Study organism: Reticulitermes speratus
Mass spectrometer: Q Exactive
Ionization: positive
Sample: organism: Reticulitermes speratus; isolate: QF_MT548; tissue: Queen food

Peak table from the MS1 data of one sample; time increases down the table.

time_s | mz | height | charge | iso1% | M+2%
2068 | 610.1335 | 5.6e4 | - | - | -
2068 | 488.7912 | 4.5e4 | - | - | -
2068 | 365.8661 | 3.4e4 | - | - | -
2068 | 511.8295 | 3.3e4 | - | - | -
2068 | 472.8176 | 3.3e4 | - | - | -
2068 | 421.8205 | 3.0e4 | - | - | -
2068 | 288.9186 | 2.9e4 | - | - | -
2068 | 595.1592 | 2.9e4 | - | - | -
2068 | 907.2604 | 2.9e4 | - | - | -
2068 | 338.3421 | 2.9e4 | - | - | -
2068 | 283.9360 | 2.5e4 | - | - | -
2068 | 287.1670 | 2.4e4 | - | - | -
2068 | 286.2010 | 2.3e4 | - | - | -
2069 | 304.1934 | 1.2e5 | - | - | -
2069 | 287.1715 | 2.6e4 | - | - | -
2069 | 446.1206 | 2.4e4 | - | - | -
2069 | 379.2490 | 2.4e4 | - | - | -
2071 | 327.9041 | 1.2e5 | - | - | -
2071 | 456.8432 | 3.1e4 | - | - | -
2071 | 287.2758 | 2.6e4 | - | - | -
2071 | 325.3663 | 2.5e4 | - | - | -
2071 | 625.2375 | 2.5e4 | - | - | -
2074 | 604.5515 | 4.4e4 | 1 | 46 | -
2074 | 363.1726 | 2.5e4 | - | - | -
2074 | 287.2004 | 2.5e4 | - | - | -
2074 | 385.8168 | 2.4e4 | - | - | -
2076 | 324.3625 | 1.0e5 | - | - | -
2076 | 625.4808 | 7.5e4 | - | - | -
2076 | 304.1782 | 5.1e4 | - | - | -
2076 | 882.6065 | 4.9e4 | - | - | -
2076 | 609.5064 | 3.3e4 | - | - | -
2076 | 457.3630 | 3.1e4 | - | - | -
2076 | 248.8706 | 2.9e4 | - | - | -
2076 | 614.4838 | 2.7e4 | - | - | -
2076 | 427.8389 | 2.7e4 | - | - | -
2076 | 668.4789 | 2.3e4 | - | - | -
2078 | 473.3367 | 5.0e4 | - | - | -
2078 | 304.2820 | 4.0e4 | - | - | -
2078 | 639.4966 | 3.6e4 | - | - | -
2078 | 281.0998 | 2.7e4 | - | - | -
2082 | 882.5029 | 1.3e5 | 1 | 80 | -
2082 | 753.5895 | 6.2e4 | - | - | -
2082 | 692.5232 | 4.3e4 | - | - | -
2082 | 934.5157 | 4.1e4 | - | - | -
2082 | 950.4906 | 3.9e4 | - | - | -
2082 | 533.3411 | 2.7e4 | - | - | -
2084 | 304.1895 | 1.0e5 | 1 | 21 | -
2084 | 772.0782 | 6.2e4 | - | - | -
2084 | 860.5108 | 4.8e4 | - | - | -
2084 | 919.5579 | 4.1e4 | - | - | -
2084 | 401.2619 | 3.8e4 | - | - | -
2084 | 836.2380 | 3.0e4 | - | - | -
2086 | 360.9906 | 9.6e4 | - | - | -
2086 | 304.2926 | 5.0e4 | - | - | -
2088 | 554.8701 | 1.3e5 | - | - | -
2088 | 465.8666 | 1.3e5 | - | - | -
2088 | 453.8094 | 1.2e5 | - | - | -
2088 | 466.8511 | 1.2e5 | - | - | -
2088 | 536.8231 | 1.2e5 | - | - | -
2088 | 449.8144 | 1.2e5 | - | - | -
2088 | 484.8977 | 1.2e5 | - | - | -
2088 | 545.8691 | 1.2e5 | - | - | -
2088 | 509.8486 | 1.1e5 | - | - | -
2088 | 537.7469 | 1.1e5 | - | - | -
2088 | 482.8970 | 1.0e5 | - | - | -
2088 | 532.8988 | 1.0e5 | - | - | -
2088 | 410.7870 | 1.0e5 | - | - | -
2088 | 492.7495 | 9.8e4 | - | - | -
2088 | 587.9165 | 9.6e4 | - | - | -
2088 | 531.8533 | 9.4e4 | - | - | -
2088 | 429.8098 | 9.4e4 | - | - | -
2088 | 489.8678 | 9.4e4 | - | - | -
2088 | 425.8151 | 9.1e4 | - | - | -
2088 | 562.7367 | 8.7e4 | - | - | -
2088 | 567.9113 | 7.7e4 | - | - | -
2088 | 525.8646 | 7.7e4 | - | - | -
2088 | 393.0657 | 7.6e4 | - | - | -
2088 | 508.8017 | 7.2e4 | - | - | -
2088 | 521.7726 | 6.6e4 | - | - | -
2088 | 511.8479 | 6.4e4 | - | - | -
2088 | 507.8777 | 6.3e4 | - | - | -
2088 | 560.7378 | 6.2e4 | - | - | -
2088 | 447.8192 | 5.4e4 | - | - | -
2088 | 476.7755 | 4.5e4 | - | - | -
2088 | 743.6069 | 4.4e4 | - | - | -
2088 | 526.9084 | 4.3e4 | - | - | -
2088 | 488.8560 | 4.0e4 | - | - | -
2088 | 412.7806 | 4.0e4 | - | - | -
2088 | 377.0186 | 3.1e4 | - | - | -
2088 | 388.2542 | 3.0e4 | - | - | -
2090 | 304.2186 | 1.3e5 | - | - | -
2090 | 440.4466 | 1.0e5 | - | - | -
2090 | 536.6136 | 6.6e4 | 1 | 40 | -
2090 | 304.1991 | 6.6e4 | - | - | -
2090 | 341.9560 | 2.6e4 | - | - | -
2092 | 478.7755 | 9.7e4 | - | - | -
2092 | 569.8713 | 9.3e4 | - | - | -
2092 | 392.9939 | 8.5e4 | - | - | -
2092 | 554.8075 | 8.2e4 | - | - | -
2092 | 496.7451 | 7.1e4 | - | - | -
2092 | 490.8163 | 7.1e4 | - | - | -
2092 | 613.9165 | 7.0e4 | - | - | -
2092 | 513.8078 | 6.2e4 | - | - | -
2092 | 548.8803 | 6.2e4 | - | - | -
2092 | 309.8574 | 5.4e4 | - | - | -
2092 | 526.8765 | 5.3e4 | - | - | -
2092 | 359.9469 | 4.8e4 | - | - | -
2092 | 579.7578 | 4.7e4 | - | - | -
2092 | 362.9910 | 4.7e4 | - | - | -
2092 | 538.8327 | 4.3e4 | - | - | -
2092 | 361.8715 | 4.1e4 | - | - | -
2092 | 504.8344 | 3.8e4 | - | - | -
2092 | 277.9097 | 3.1e4 | - | - | -
2092 | 276.1210 | 2.4e4 | - | - | -
2093 | 550.2178 | 1.0e5 | 1 | 47 | -
2093 | 422.8036 | 2.4e4 | - | - | -
2093 | 340.8381 | 2.3e4 | - | - | -
2096 | 756.4954 | 4.9e4 | - | - | -
2096 | 740.5204 | 4.9e4 | - | - | -
2097 | 223.1691 | 2.3e4 | - | - | -
2099 | 474.1358 | 5.2e4 | - | - | -
2099 | 379.2494 | 2.8e4 | - | - | -
2099 | 577.4231 | 2.7e4 | - | - | -
2099 | 531.4417 | 2.5e4 | - | - | -
2101 | 538.5196 | 1.1e5 | 1 | 42 | -
2101 | 797.5917 | 9.3e4 | 2 | 92 | -
2101 | 925.5094 | 5.3e4 | - | - | -
2101 | 304.2978 | 5.0e4 | - | - | -
2101 | 692.5228 | 4.4e4 | - | - | -
2101 | 886.5253 | 3.8e4 | - | - | -
2101 | 287.1706 | 2.8e4 | - | - | -
2101 | 445.4083 | 2.4e4 | - | - | -
2103 | 909.5306 | 1.1e5 | 1 | 45 | -
2103 | 908.5179 | 1.1e5 | - | - | -
2103 | 816.5711 | 1.0e5 | 2 | 92 | -
2103 | 576.4756 | 8.7e4 | - | - | -
2103 | 976.5065 | 4.9e4 | - | - | -
2103 | 945.5736 | 4.1e4 | - | - | -
2103 | 560.5014 | 3.3e4 | - | - | -
2103 | 888.5294 | 3.1e4 | - | - | -
2103 | 565.3477 | 2.9e4 | - | - | -
2103 | 265.1431 | 2.4e4 | - | - | -
2105 | 304.2768 | 5.9e4 | - | - | -
2105 | 748.5853 | 5.3e4 | - | - | -
2105 | 960.5322 | 5.2e4 | 1 | 72 | -
2105 | 515.1793 | 4.0e4 | - | - | -
2105 | 866.5420 | 3.1e4 | - | - | -
2105 | 269.2472 | 3.1e4 | - | - | -
2105 | 422.2902 | 2.9e4 | - | - | -
2105 | 401.2622 | 2.3e4 | - | - | -
2105 | 271.2267 | 2.3e4 | - | - | -
2107 | 673.5658 | 5.1e4 | 1 | 47 | -
2109 | 287.2004 | 3.2e4 | - | - | -
2109 | 325.9821 | 3.1e4 | - | - | -
2109 | 344.2276 | 2.4e4 | - | - | -
2109 | 310.2070 | 2.4e4 | - | - | -
2109 | 321.1670 | 2.3e4 | - | - | -
2111 | 359.8508 | 2.8e4 | - | - | -
2111 | 442.7962 | 2.4e4 | - | - | -
2111 | 236.1726 | 2.3e4 | - | - | -
2113 | 582.5095 | 3.7e4 | - | - | -
2113 | 332.2793 | 2.9e4 | - | - | -
2114 | 762.5024 | 8.5e4 | 1 | 65 | -
2114 | 378.9780 | 6.7e4 | - | - | -
2116 | 794.4507 | 1.3e5 | 1 | 34 | 22
2116 | 379.4048 | 1.2e5 | 1 | 25 | -
2116 | 696.6513 | 5.6e4 | - | - | -
2116 | 603.4392 | 5.0e4 | - | - | -
2116 | 862.4375 | 4.1e4 | - | - | -
2116 | 373.9630 | 2.6e4 | - | - | -
2116 | 341.1720 | 2.5e4 | - | - | -
2116 | 283.2631 | 2.4e4 | - | - | -
2118 | 328.3573 | 1.3e5 | - | - | -
2118 | 304.3118 | 5.7e4 | - | - | -
2118 | 355.1057 | 5.4e4 | - | - | -
2118 | 639.4960 | 4.7e4 | - | - | -
2118 | 511.8296 | 3.8e4 | - | - | -
2118 | 379.9179 | 3.6e4 | - | - | -
2118 | 463.8796 | 2.7e4 | - | - | -
2118 | 265.2160 | 2.5e4 | - | - | -
2120 | 812.5574 | 5.1e4 | - | - | -
2120 | 796.5834 | 5.0e4 | - | - | -
2120 | 618.5668 | 3.5e4 | - | - | -
2120 | 456.8434 | 2.4e4 | - | - | -
2120 | 562.7974 | 2.4e4 | - | - | -
2120 | 510.7836 | 2.3e4 | - | - | -
2120 | 472.8176 | 2.3e4 | - | - | -
2122 | 395.8918 | 3.4e4 | - | - | -
2122 | 255.1591 | 2.3e4 | - | - | -
2124 | 462.8619 | 2.9e4 | - | - | -
2126 | 343.8766 | 2.6e4 | - | - | -
2128 | 812.6164 | 4.1e4 | - | - | -
2128 | 379.2489 | 3.3e4 | - | - | -
2128 | 315.2525 | 2.3e4 | - | - | -
2130 | 465.1444 | 3.0e4 | - | - | -
2131 | 769.3976 | 1.1e5 | 1 | 47 | -
2131 | 1342.9287 | 1.0e5 | - | - | -
2131 | 1363.8568 | 9.6e4 | 1 | 121 | -
2131 | 726.4626 | 9.3e4 | 1 | 45 | -
2131 | 757.6222 | 5.6e4 | - | - | -
